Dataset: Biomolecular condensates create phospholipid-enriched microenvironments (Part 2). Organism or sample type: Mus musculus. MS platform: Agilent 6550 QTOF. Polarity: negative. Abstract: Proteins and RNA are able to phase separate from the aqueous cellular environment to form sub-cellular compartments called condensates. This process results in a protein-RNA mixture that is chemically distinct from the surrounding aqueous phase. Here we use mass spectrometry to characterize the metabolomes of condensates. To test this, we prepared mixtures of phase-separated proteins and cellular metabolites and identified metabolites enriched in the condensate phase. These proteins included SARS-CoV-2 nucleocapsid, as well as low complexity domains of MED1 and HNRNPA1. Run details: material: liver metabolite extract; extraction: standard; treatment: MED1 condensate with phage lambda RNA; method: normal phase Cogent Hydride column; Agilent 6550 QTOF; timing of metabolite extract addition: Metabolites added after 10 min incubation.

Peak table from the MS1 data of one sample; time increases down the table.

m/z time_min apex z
322.931 11.94 1.4e4 -
285.915 11.95 2.6e4 -
244.984 11.95 2.1e4 -
624.762 11.95 1.8e4 -
376.856 11.97 3.1e4 -
275.125 11.97 2.5e4 -
283.265 11.97 1.7e4 -
482.826 11.99 4.7e4 -
484.822 11.99 2.6e4 -
480.830 12.00 4.2e4 -
282.919 12.04 3.9e4 -
283.919 12.04 2.6e4 -
481.830 12.04 2.3e4 -
154.062 12.05 3.5e4 -
344.882 12.05 3.4e4 -
342.886 12.10 4.6e4 -
144.975 12.17 4.7e4 -
162.984 12.17 2.6e4 -
913.211 12.18 2.9e4 -
169.017 12.18 2.4e4 -
415.063 12.33 4.3e4 -
222.952 12.37 2.8e4 -
431.017 12.38 2.7e4 -
194.906 12.38 2.5e4 -
417.068 12.42 2.5e4 -
130.944 12.47 3.3e4 -
142.980 12.48 3.4e4 -
203.946 12.68 5.2e4 -
200.951 12.86 4.8e4 -
191.020 12.96 2.5e4 -
392.011 12.98 3.5e4 -
352.052 13.03 3.9e4 -
203.104 13.31 2.6e4 -
130.944 13.38 2.7e4 -
370.063 13.49 3.1e4 -
123.044 13.51 2.6e4 -
340.001 14.17 4.6e4 -
123.044 14.19 2.9e4 -
203.104 14.22 2.6e4 -
194.906 14.40 4.1e4 -
203.104 14.73 2.7e4 -
123.044 14.96 3.0e4 -
115.921 15.13 2.8e4 -
840.277 15.28 3.3e4 -
242.080 15.28 3.2e4 -
273.590 15.29 3.7e4 -
138.987 15.43 2.6e4 -
123.044 15.62 3.0e4 -
203.104 15.72 2.6e4 -
292.892 15.84 2.6e4 -
491.045 15.94 5.2e4 -
246.941 16.12 2.6e4 -
595.019 16.14 3.2e4 -
292.892 16.15 2.7e4 -
123.044 16.25 3.1e4 -
288.951 16.57 3.5e4 -
203.104 16.90 2.9e4 -
607.132 16.96 4.1e4 -
316.045 17.10 5.0e4 -
588.854 17.68 2.3e4 -
333.040 17.73 2.4e4 -
200.990 17.76 2.5e4 -
347.002 17.86 3.0e4 -
310.902 18.27 2.6e4 -
123.013 18.30 2.6e4 -
588.854 18.35 2.7e4 -
212.971 18.77 2.6e4 -
276.932 18.77 2.4e4 -
76.970 18.80 3.5e4 -
357.030 18.80 3.0e4 -
352.912 18.90 2.4e4 -
174.956 18.92 2.7e4 -
145.540 19.05 3.4e4 -
198.955 19.05 2.7e4 -
142.021 19.15 3.0e4 -
173.958 19.15 2.6e4 -
123.013 19.20 3.3e4 -
123.044 19.30 5.2e4 -
174.955 19.58 2.6e4 -
174.955 19.89 2.5e4 -
271.941 20.04 2.6e4 -
289.512 20.24 3.1e4 -
491.045 20.26 3.3e4 -
145.540 20.93 2.6e4 -
42.999 21.03 2.4e4 -
156.003 21.10 2.4e4 -
289.279 21.13 5.0e4 -
145.540 21.15 2.6e4 -
289.499 21.18 2.7e4 -
145.540 21.48 2.8e4 -
289.282 21.60 4.4e4 -
145.540 21.78 2.3e4 -
330.920 21.91 2.2e4 -
194.906 21.98 3.0e4 -
289.951 22.46 2.0e4 -
156.003 22.54 2.7e4 -
378.944 22.72 2.3e4 -
449.897 22.77 1.6e4 -
553.863 22.79 1.8e4 -
291.948 22.79 1.5e4 -
531.358 22.79 1.4e4 -
294.890 22.80 2.8e4 -
564.856 22.80 1.9e4 -
410.884 22.80 1.5e4 -
468.904 22.80 1.4e4 -
353.910 22.82 2.3e4 -
363.897 22.82 2.1e4 -
479.371 22.82 1.9e4 -
376.395 22.82 1.3e4 -
771.806 22.82 1.3e4 -
606.347 22.82 1.1e4 -
383.904 22.84 2.5e4 -
606.862 22.84 2.3e4 -
501.374 22.84 2.0e4 -
397.867 22.84 1.7e4 -
306.909 22.84 1.7e4 -
136.992 22.84 1.7e4 -
559.865 22.84 1.7e4 -
668.830 22.84 1.5e4 -
426.896 22.84 1.4e4 -
690.834 22.85 3.0e4 -
318.889 22.85 2.4e4 -
312.903 22.85 2.3e4 -
546.847 22.85 2.3e4 -
278.929 22.85 2.2e4 -
542.855 22.85 1.6e4 -
492.369 22.85 1.5e4 2
370.869 22.85 1.5e4 -
656.837 22.85 1.4e4 -
405.381 22.85 1.1e4 -
558.863 22.87 2.4e4 -
427.383 22.87 2.3e4 -
456.888 22.87 2.2e4 -
375.904 22.87 2.2e4 -
375.396 22.87 1.8e4 -
155.948 22.87 1.3e4 -
426.907 22.87 1.3e4 -
261.919 22.87 1.2e4 -
502.373 22.87 1.2e4 -
441.382 22.87 1.2e4 -
443.873 22.87 1.2e4 -
388.894 22.87 1.2e4 -
502.883 22.87 1.1e4 -
873.782 22.87 9.8e3 -
481.888 22.87 9.8e3 -
898.780 22.87 9.4e3 -
532.357 22.87 8.7e3 -
293.892 22.89 3.5e4 -
563.858 22.89 2.9e4 -
605.861 22.89 2.6e4 -
560.864 22.89 2.3e4 -
427.883 22.89 2.3e4 2
770.806 22.89 2.2e4 -
709.835 22.89 1.9e4 -
501.880 22.89 1.8e4 -
449.386 22.89 1.8e4 -
695.827 22.89 1.5e4 -
569.848 22.89 1.5e4 -
752.799 22.89 1.4e4 -
324.918 22.89 1.3e4 -
900.777 22.89 1.2e4 -
434.889 22.89 1.2e4 -
388.394 22.89 1.1e4 -
565.858 22.89 9.6e3 -
554.866 22.89 9.2e3 -
396.867 22.90 4.8e4 -
570.845 22.90 1.9e4 -
479.872 22.90 1.9e4 -
478.872 22.90 1.4e4 -
384.901 22.90 1.3e4 -
508.881 22.90 1.2e4 -
480.877 22.90 1.1e4 -
604.350 22.90 1.0e4 -
488.375 22.90 9.3e3 -
718.827 22.90 8.7e3 -
799.801 22.90 8.7e3 -
551.863 22.90 8.5e3 -
761.310 22.90 8.1e3 2
361.899 22.92 3.4e4 -
647.826 22.92 3.2e4 -
168.964 22.92 3.2e4 -
512.910 22.92 2.5e4 -
392.929 22.92 2.0e4 -
552.863 22.92 1.6e4 -
426.885 22.92 1.5e4 -
583.345 22.92 1.1e4 -
689.835 22.92 1.0e4 -
674.821 22.92 1.0e4 -
611.856 22.92 7.7e3 -
340.897 22.92 7.6e3 -
655.837 22.92 7.5e3 -
666.832 22.94 4.3e4 -
363.933 22.94 3.8e4 -
500.889 22.94 3.4e4 -
453.892 22.94 3.3e4 -
188.972 22.94 2.5e4 -
440.382 22.94 1.9e4 -
557.865 22.94 1.6e4 -
465.873 22.94 1.6e4 -
366.891 22.94 1.4e4 -
